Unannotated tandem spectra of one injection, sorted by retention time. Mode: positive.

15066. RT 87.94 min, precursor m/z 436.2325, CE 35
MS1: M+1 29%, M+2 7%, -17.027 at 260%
strong (>30%): 419.0797
medium (5-30%): 269.1842 401.3292 418.2472 420.2664
weak (<5%): 243.0831 291.2849 339.3182 390.8256 402.2604

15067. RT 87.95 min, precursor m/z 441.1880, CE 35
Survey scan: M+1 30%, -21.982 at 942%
strong (>30%): 381.1935 423.2188
medium (5-30%): 199.0546 237.2797 303.2623 351.4105 367.8566 379.3158 409.3574
weak (<5%): 387.3122

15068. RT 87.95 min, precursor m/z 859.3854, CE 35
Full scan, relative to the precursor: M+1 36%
strong (>30%): 441.1445 813.6233 840.5153 841.3593
medium (5-30%): 475.4691 505.2857 720.6913 729.1212 782.5462 805.6260

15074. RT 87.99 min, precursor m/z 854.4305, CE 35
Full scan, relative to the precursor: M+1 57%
strong (>30%): 545.5242 693.6357 725.4163 837.6338
medium (5-30%): 469.5463 692.5394 707.0121 707.7418 779.5424 836.7159

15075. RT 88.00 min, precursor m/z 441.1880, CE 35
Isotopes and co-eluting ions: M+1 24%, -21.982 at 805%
strong (>30%): 199.0508 381.2191 423.3522
medium (5-30%): 303.2013 367.6960
weak (<5%): 311.1625 379.3975 385.9156 397.3074 432.5247

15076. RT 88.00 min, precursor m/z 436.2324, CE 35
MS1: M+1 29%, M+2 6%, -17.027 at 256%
strong (>30%): 418.4486 419.1385
medium (5-30%): 269.0890 401.3090 420.1414
weak (<5%): 145.1367 243.2430 375.3289 391.3249 402.2453

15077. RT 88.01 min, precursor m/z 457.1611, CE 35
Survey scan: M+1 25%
strong (>30%): 403.4601 421.2997 438.3471 439.4946
medium (5-30%): 255.1415 275.2296 276.1537 305.2804 410.6640 411.4929

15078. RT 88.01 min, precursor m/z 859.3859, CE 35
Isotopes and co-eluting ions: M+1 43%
strong (>30%): 665.1299 709.5016 710.4921 728.2835 782.4382 812.8815 823.4760 831.0881 840.5726 841.5041

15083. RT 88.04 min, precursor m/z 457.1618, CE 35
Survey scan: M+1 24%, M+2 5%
strong (>30%): 403.3840 421.4475 438.4948 439.3999
medium (5-30%): 229.1821 245.1196 285.2396 411.3862 420.6764 427.1493

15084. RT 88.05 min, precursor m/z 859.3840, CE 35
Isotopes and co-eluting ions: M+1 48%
strong (>30%): 548.8799 840.5844
medium (5-30%): 577.3851 735.4761 773.4882 782.3936 798.6744 827.3201 841.3930 842.2770

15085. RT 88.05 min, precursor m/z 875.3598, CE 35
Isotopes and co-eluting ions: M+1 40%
strong (>30%): 601.2441 626.4444 644.4820 659.4396 681.4699 713.6473 832.2181 852.1609 856.0985 857.6245

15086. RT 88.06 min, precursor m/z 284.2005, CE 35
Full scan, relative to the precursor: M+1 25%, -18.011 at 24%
strong (>30%): 156.1029 157.0543 256.2690
medium (5-30%): 130.1038 158.1495 186.0816 199.1971 200.1723 254.1408 266.2219

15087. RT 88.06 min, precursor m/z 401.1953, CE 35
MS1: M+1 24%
strong (>30%): 154.9978 156.1339 244.1974 284.2934 314.3065 318.1719 332.1530 340.1759 356.2026 384.2077

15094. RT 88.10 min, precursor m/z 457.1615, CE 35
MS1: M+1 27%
strong (>30%): 403.2892 421.2341 429.5257 438.4185 439.3565
medium (5-30%): 275.1571 276.2287 385.3722 411.3974 448.0219

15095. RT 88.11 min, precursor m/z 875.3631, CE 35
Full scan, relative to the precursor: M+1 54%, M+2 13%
strong (>30%): 843.0280 856.7064 857.5436
medium (5-30%): 371.4065 472.4298 632.9819 744.5215 771.7070 803.3062 838.6275

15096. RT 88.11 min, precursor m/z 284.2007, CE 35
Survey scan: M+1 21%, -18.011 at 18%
strong (>30%): 156.1230 157.0612 256.2531
medium (5-30%): 129.9816 158.0214 186.0751 199.1668 200.1600 254.2076 266.1570

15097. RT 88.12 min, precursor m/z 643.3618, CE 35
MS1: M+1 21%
strong (>30%): 467.3531 583.3926 625.5510
medium (5-30%): 369.3192 413.1397 471.3469 505.4810 555.4130 559.3864 615.5493

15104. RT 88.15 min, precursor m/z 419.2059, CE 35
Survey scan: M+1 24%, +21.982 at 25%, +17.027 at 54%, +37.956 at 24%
strong (>30%): 401.2568
medium (5-30%): 151.0507 169.1187 231.1239
weak (<5%): 189.1755 207.2119 255.0267 301.3289 363.2467 391.3188

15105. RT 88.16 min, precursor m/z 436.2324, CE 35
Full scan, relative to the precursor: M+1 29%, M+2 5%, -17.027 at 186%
strong (>30%): 401.3108 418.4221 419.0423
medium (5-30%): 417.3058
weak (<5%): 231.1381 389.3525 390.3012 407.3157 408.3623

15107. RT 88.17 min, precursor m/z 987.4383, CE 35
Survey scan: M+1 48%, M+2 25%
strong (>30%): 565.4561 821.5304 839.5339 968.5566 969.6309
medium (5-30%): 695.5609 820.7478 838.5215 857.3672 925.4536

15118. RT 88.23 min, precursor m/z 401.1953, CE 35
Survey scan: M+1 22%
strong (>30%): 155.0755 169.0707 229.2384 243.1413 283.2882 313.2582 317.2588 339.3235 355.2718 383.2300

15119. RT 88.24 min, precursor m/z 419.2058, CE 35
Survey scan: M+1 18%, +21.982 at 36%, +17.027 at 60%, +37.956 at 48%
strong (>30%): 401.2233
medium (5-30%): 151.0756 169.0610 231.0890 301.2784 363.2279
weak (<5%): 189.1793 255.1585 373.2256 391.2126

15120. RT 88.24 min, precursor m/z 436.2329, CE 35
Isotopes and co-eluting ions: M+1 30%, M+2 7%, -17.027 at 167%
strong (>30%): 417.3159 419.0190
medium (5-30%): 389.3093 401.2547 407.3087 418.2848
weak (<5%): 375.3466 377.4022 390.3838 408.2987

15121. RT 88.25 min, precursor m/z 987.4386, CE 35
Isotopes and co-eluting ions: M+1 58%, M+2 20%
strong (>30%): 565.3347 821.4689 839.6324 969.4934
medium (5-30%): 493.3035 564.4213 695.2623 838.7257 925.7802 968.4993

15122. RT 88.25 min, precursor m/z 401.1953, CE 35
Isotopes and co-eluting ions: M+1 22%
strong (>30%): 155.0502 169.0484 211.1467 243.1563 283.1908 313.2029 317.1133 331.1980 355.2537 383.1727

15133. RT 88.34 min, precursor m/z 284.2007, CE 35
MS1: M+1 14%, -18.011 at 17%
strong (>30%): 155.9935 157.0206 256.1794
medium (5-30%): 129.9936 158.1001 186.1425 199.1051 200.1805 254.1909 266.2247

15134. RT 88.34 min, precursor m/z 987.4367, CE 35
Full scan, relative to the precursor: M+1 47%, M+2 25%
strong (>30%): 565.4747 821.5403 839.4584 857.2131 968.7640 969.6904
medium (5-30%): 493.3619 495.3344 695.5010 925.5229

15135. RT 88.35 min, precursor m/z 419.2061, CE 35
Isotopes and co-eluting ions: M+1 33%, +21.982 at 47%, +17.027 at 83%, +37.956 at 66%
strong (>30%): 401.3096
medium (5-30%): 151.0305 231.0518 273.3143 301.1958 363.2202 373.2900 391.3628 400.3247
weak (<5%): 169.1200

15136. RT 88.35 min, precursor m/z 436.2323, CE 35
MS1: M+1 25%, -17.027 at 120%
strong (>30%): 417.3332 418.3321 419.0965
medium (5-30%): 375.3107 377.4221 389.2574 390.2853 401.2241 407.3534 408.2664

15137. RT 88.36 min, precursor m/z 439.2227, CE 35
strong (>30%): 193.1901 229.0911 377.2216 393.3602 405.0701 421.3088
medium (5-30%): 213.1024 327.2330 403.2074 420.4856

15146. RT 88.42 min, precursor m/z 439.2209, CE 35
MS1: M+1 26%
strong (>30%): 229.0408 377.1982 393.3550 404.9806 421.2021
medium (5-30%): 193.0909 213.0101 327.1039 410.8766 420.3991

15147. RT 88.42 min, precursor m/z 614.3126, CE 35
strong (>30%): 554.0175 595.0955 595.7562 596.4850 597.4988
medium (5-30%): 309.2534 530.3376 564.6920 565.4090 576.8193

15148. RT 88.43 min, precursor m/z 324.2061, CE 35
strong (>30%): 268.1643
weak (<5%): 212.0922

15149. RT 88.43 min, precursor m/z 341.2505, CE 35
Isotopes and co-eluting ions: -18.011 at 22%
strong (>30%): 323.2444
medium (5-30%): 305.2084
weak (<5%): 120.9769 135.0401 157.0585 173.1302 183.0727 247.2676 295.2139 299.3060

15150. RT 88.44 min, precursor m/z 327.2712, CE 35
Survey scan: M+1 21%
strong (>30%): 309.3123 310.2443
medium (5-30%): 128.9618 213.1662 215.9789 227.1204 234.1414 249.1595 250.2763 281.2524

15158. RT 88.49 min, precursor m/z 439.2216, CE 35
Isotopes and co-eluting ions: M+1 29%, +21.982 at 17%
strong (>30%): 193.2015 229.1084 377.3372 393.1463 405.1201 421.2503
medium (5-30%): 213.0435 327.1877 403.4008 420.4562

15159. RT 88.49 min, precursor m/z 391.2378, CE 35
strong (>30%): 211.0686 363.3773 373.2625
medium (5-30%): 193.1223 205.1010 219.1039 237.0265 247.2298 259.1285 355.2174

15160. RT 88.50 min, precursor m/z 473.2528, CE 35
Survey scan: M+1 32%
strong (>30%): 193.0963 245.1191 273.1711 311.3250 339.3337 363.3580 368.3353 381.2411 409.1629 455.3772

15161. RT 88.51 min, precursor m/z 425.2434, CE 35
strong (>30%): 407.3378
medium (5-30%): 379.3253 406.3703
weak (<5%): 130.9010 161.0649 185.0133 229.1311 333.2673 389.3503 397.3344

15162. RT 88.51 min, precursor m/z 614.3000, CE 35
strong (>30%): 503.2729 567.5532 595.3658 596.2127
medium (5-30%): 221.1330 366.1351 463.9333 551.3725 553.3724 598.7399

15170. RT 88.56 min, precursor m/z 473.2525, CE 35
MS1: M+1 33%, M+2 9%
strong (>30%): 193.1814 245.1485 296.2613 315.3770 339.2275 340.2451 367.3079 381.2992 439.2744 455.3011

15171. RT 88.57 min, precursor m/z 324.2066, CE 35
strong (>30%): 268.1771
weak (<5%): 212.1765 305.1494 306.2275

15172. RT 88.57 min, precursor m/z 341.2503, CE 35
strong (>30%): 323.2742
weak (<5%): 135.1464 157.1636 169.1157 173.0751 187.1552 245.2285 247.2927 299.3029 305.2966

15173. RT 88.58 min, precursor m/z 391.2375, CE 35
strong (>30%): 211.0111 373.3567
medium (5-30%): 149.0576 193.1114 205.0896 219.0328 247.0536 259.1252 355.2749 363.3405

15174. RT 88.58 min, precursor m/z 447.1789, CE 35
strong (>30%): 301.2041 419.3148
medium (5-30%): 285.2834 302.1896 429.3362
weak (<5%): 329.1988 401.4035 402.7436 403.3618 428.2506

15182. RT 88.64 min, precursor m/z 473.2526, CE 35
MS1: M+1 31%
strong (>30%): 193.1929 217.1199 245.1660 315.3377 339.3039 340.2770 367.2883 381.3149 439.4026 455.3514

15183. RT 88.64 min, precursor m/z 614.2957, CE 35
strong (>30%): 425.3149 525.2709 595.2873 596.6658
medium (5-30%): 352.9415 433.1750 488.4702 555.3137 567.2054 572.3731

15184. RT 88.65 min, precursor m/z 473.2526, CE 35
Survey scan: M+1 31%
strong (>30%): 193.1820 245.1405 273.1991 296.2300 297.2530 339.2336 340.3187 381.3916 439.4039 455.3777

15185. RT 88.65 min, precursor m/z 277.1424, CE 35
strong (>30%): 83.0205 235.1957 259.2107
medium (5-30%): 201.1727 203.1956 221.0866 231.1977 233.2693 241.1415 249.2350

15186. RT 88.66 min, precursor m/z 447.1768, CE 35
strong (>30%): 301.2198 419.2759
medium (5-30%): 285.3283 429.3366
weak (<5%): 300.1653 302.3302 329.3566 389.4496 403.3485 428.4575

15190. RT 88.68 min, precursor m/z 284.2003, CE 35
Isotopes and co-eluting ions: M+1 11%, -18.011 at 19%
strong (>30%): 156.0129 157.0594 256.2570
medium (5-30%): 130.0239 158.0387 186.0706 199.0975 200.1747 254.2459
weak (<5%): 185.0536

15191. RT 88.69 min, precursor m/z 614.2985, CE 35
strong (>30%): 595.6518 596.4973
medium (5-30%): 371.3406 389.2249 489.2940 523.9943 529.0671 546.2839 597.3395 605.1987

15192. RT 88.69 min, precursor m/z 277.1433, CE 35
strong (>30%): 82.9350 235.1267 259.2160
medium (5-30%): 151.1241 217.2075 231.2411 233.0667 241.0905 248.2927 249.2037

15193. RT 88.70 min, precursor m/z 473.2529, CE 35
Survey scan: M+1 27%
strong (>30%): 193.0847 227.1476 245.1731 273.2390 297.2922 339.3712 340.2849 368.2914 381.4117 455.3716

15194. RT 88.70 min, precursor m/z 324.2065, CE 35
strong (>30%): 268.1294
weak (<5%): 212.1208 306.2857

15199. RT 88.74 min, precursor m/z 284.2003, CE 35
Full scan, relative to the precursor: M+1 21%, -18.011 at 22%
strong (>30%): 156.1186 157.0574 256.2104
medium (5-30%): 129.9851 158.0722 186.1590 199.0712 200.1740 254.2286 266.1442

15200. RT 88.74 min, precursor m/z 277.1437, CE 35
strong (>30%): 82.9698 235.2054 259.2635
medium (5-30%): 147.0739 149.1176 193.1595 207.0979 221.0953 231.1895 249.1852

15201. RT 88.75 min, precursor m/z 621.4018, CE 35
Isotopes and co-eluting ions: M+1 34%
strong (>30%): 427.3003
medium (5-30%): 411.3544
weak (<5%): 410.2688 413.4269 589.4698 602.4587 603.4791

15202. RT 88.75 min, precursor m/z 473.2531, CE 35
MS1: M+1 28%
strong (>30%): 193.1380 245.2365 273.2205 296.3139 297.3110 340.2866 368.2373 381.3882 439.4510 455.3328

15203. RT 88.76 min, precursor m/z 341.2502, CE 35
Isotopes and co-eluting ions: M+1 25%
strong (>30%): 323.3095
weak (<5%): 121.1527 135.1153 143.1388 149.0023 157.0564 173.1306 183.0916 305.2319 313.3640

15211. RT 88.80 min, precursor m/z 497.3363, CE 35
strong (>30%): 185.0584 479.4181
weak (<5%): 307.2263 335.1490 409.2914 423.4034 437.2982 451.2436 453.4889 461.3228

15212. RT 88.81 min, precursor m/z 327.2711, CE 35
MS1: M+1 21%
strong (>30%): 309.2906 310.2857
medium (5-30%): 129.1234 213.1235 228.2015 239.1676 249.2757 250.2188 286.3499 299.2641

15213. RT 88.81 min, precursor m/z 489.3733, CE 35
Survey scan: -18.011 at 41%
strong (>30%): 470.7874 471.5345
medium (5-30%): 345.3704 347.3966 361.2745 363.4243 391.4480 415.3310 431.4490 433.5142

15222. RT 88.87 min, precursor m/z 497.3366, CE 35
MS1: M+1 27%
strong (>30%): 185.0107 479.3766
weak (<5%): 437.3509 439.3483 441.3217 451.3250 488.3023

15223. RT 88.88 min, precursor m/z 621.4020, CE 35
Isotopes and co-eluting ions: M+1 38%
strong (>30%): 427.4065
medium (5-30%): 411.3649 426.4667
weak (<5%): 413.4703 588.9409 589.7026 602.4175 603.6382

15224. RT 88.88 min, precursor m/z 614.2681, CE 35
strong (>30%): 483.4818 553.2267 555.3677 568.5517 595.4894 596.4255 604.7171
medium (5-30%): 567.3512 569.8463 581.4796

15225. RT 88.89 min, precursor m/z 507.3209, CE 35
strong (>30%): 489.2633
medium (5-30%): 471.5276
weak (<5%): 319.3507 325.2982 419.1839 445.3806 447.4825 449.3374 461.2926 475.2068

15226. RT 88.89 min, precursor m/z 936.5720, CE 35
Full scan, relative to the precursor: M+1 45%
strong (>30%): 919.4732
medium (5-30%): 309.1852 373.3580 681.2978 699.4473 773.4581 815.2770 877.2552 917.6936 918.6550

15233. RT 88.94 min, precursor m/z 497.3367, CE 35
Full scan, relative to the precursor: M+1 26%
strong (>30%): 185.0651 479.4561
medium (5-30%): 478.8547
weak (<5%): 184.1780

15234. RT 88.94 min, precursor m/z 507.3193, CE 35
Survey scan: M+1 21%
strong (>30%): 365.3722 489.2680
weak (<5%): 291.2238 445.4306 447.4163 449.4121 463.5127 471.4696 475.7785 490.2265

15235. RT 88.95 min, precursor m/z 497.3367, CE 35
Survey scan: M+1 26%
strong (>30%): 185.0486 479.4496 480.4669
weak (<5%): 186.1087 481.2118

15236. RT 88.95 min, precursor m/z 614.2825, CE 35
strong (>30%): 551.3434 567.3684 568.2462 569.5966 595.4685 596.4109
medium (5-30%): 347.2791 381.1180 586.5831 605.0978

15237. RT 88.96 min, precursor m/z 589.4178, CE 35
strong (>30%): 347.3809 359.3124 401.4362 571.4958
medium (5-30%): 195.0757 207.1575 299.3395 329.3788 400.7261 511.4168

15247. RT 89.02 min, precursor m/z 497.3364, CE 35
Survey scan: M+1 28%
strong (>30%): 185.0327 479.4484 480.4336
weak (<5%): 186.1091

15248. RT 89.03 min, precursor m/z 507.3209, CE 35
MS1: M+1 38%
strong (>30%): 365.3957 489.2708
weak (<5%): 273.1778 335.4158 347.3227 445.1899 447.5369 449.4992 461.2511 471.4550

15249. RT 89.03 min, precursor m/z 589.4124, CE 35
strong (>30%): 347.3566 359.3763 401.3297 571.5062
medium (5-30%): 194.9979 207.0763 341.3058 511.5497 543.4654 570.4589

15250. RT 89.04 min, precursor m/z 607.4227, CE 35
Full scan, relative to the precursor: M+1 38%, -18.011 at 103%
strong (>30%): 589.0256 589.7579
medium (5-30%): 413.3066 477.4637 544.0687 546.4824 547.5178 561.4542 565.5143 598.4272

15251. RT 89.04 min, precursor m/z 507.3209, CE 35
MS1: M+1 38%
strong (>30%): 365.3900 366.4415 489.3615 490.3500
medium (5-30%): 445.4472 447.4547
weak (<5%): 243.0891 406.3766 446.3387 462.0271

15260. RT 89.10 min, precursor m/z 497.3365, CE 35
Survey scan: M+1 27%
strong (>30%): 185.0266 479.4585 480.4880
weak (<5%): 186.0760

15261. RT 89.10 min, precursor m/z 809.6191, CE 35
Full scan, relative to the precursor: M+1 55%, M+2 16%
strong (>30%): 497.4585
medium (5-30%): 313.3809 419.3911 791.5977
weak (<5%): 375.3347 437.3671 463.2841 479.3858 679.4855 763.3519

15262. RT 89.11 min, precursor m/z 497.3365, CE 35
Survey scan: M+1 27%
strong (>30%): 185.0875 480.4351 481.4692
medium (5-30%): 186.1033
weak (<5%): 187.1016 400.4438 439.4245

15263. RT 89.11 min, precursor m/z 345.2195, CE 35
strong (>30%): 207.0731 245.0764 247.1473 261.2495 285.2448
medium (5-30%): 187.0580 205.0654 233.0479 246.1677 327.2999

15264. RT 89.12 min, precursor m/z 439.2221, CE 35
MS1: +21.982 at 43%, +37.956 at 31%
strong (>30%): 213.0077 327.1011 377.2078 393.2768 421.2535
medium (5-30%): 229.0589 231.0612 353.2485 403.0914 411.1888

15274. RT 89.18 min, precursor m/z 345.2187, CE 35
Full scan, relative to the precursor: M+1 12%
strong (>30%): 205.0401 207.0592 245.0629 247.1438 261.1671
medium (5-30%): 187.0942 233.1048 246.1421 285.3402 327.2655

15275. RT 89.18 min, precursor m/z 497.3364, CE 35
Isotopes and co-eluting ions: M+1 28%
strong (>30%): 185.0345 480.4899 481.4484
medium (5-30%): 186.0819 187.1832 479.6643
weak (<5%): 467.4201

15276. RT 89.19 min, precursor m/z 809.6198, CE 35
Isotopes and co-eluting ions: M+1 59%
strong (>30%): 497.4461
medium (5-30%): 419.4881
weak (<5%): 463.3917 479.4832 679.5818 791.6874

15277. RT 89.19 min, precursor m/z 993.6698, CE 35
strong (>30%): 479.4332 497.5775
medium (5-30%): 496.9165 511.5688 601.4113
weak (<5%): 547.3905 653.3774 919.7386 933.6519 974.9379

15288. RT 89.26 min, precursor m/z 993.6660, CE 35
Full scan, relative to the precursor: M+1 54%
strong (>30%): 479.4817 497.5043
medium (5-30%): 496.8575 511.5187 601.5446
weak (<5%): 419.2988 478.5521 600.6104 933.6088

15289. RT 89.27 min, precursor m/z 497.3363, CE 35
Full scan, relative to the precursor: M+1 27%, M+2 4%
strong (>30%): 185.0042 480.4592 481.5253
medium (5-30%): 185.9821 187.1227 479.4265

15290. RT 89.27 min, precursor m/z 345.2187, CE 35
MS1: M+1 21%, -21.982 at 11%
strong (>30%): 207.1134 245.0909 247.1315 261.2605
medium (5-30%): 187.0695 205.0614 221.1873 233.1764 246.2094 285.2423

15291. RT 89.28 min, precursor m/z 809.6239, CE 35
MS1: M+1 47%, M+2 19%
strong (>30%): 497.5613
medium (5-30%): 313.3773 419.3945 496.8144
weak (<5%): 437.3443 463.4500 479.3602 791.5156

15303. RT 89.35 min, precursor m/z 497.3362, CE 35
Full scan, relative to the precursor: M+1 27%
strong (>30%): 185.1251 479.4310
weak (<5%): 184.0157

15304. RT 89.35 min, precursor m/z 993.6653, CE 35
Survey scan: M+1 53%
strong (>30%): 479.4232 497.4575
medium (5-30%): 496.8456 511.5931 601.3262
weak (<5%): 419.3508 933.8184 975.2991

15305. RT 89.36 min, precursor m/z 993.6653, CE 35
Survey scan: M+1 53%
strong (>30%): 479.4440 497.4075
medium (5-30%): 480.3910 498.4883 511.4326 601.3765
weak (<5%): 419.3422 602.3561 933.7411 975.6715

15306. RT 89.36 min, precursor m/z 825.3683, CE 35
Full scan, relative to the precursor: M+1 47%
strong (>30%): 271.1091 693.3049
medium (5-30%): 512.4366 513.6072 807.1417
weak (<5%): 313.3292 511.4713 675.4933 695.6127 807.8983

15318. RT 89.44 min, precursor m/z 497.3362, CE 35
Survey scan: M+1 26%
strong (>30%): 479.3994
medium (5-30%): 185.0972

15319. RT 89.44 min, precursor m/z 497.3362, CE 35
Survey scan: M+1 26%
strong (>30%): 185.0437 479.4478 480.4425
weak (<5%): 186.0944

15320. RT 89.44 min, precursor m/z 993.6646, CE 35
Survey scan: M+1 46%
strong (>30%): 479.4324 497.4091
medium (5-30%): 498.4165 511.4005 601.3815
weak (<5%): 480.4029 512.4455 933.7894 975.4878

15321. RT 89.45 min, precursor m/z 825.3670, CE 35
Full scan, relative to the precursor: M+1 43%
strong (>30%): 271.1154 693.3267
medium (5-30%): 511.4545 512.5515 513.5753
weak (<5%): 313.2439 403.3024 675.5280 806.2029 807.4321

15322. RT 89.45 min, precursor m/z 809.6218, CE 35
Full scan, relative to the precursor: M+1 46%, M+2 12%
strong (>30%): 497.4930
medium (5-30%): 419.3488 498.4610
weak (<5%): 420.4319 437.2620 479.4729 568.4371 791.4911 792.3508

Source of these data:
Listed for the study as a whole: Petroselinum crispum, blank sample
Acquired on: LTQ-FT (Thermo Fisher Scientific)
Sample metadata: tissue: root; treatment: cultivation shelf grown, 15N labeled; organism: Petroselinum crispum; cultivar: Paramount
Data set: LC-MS analysis of parsley
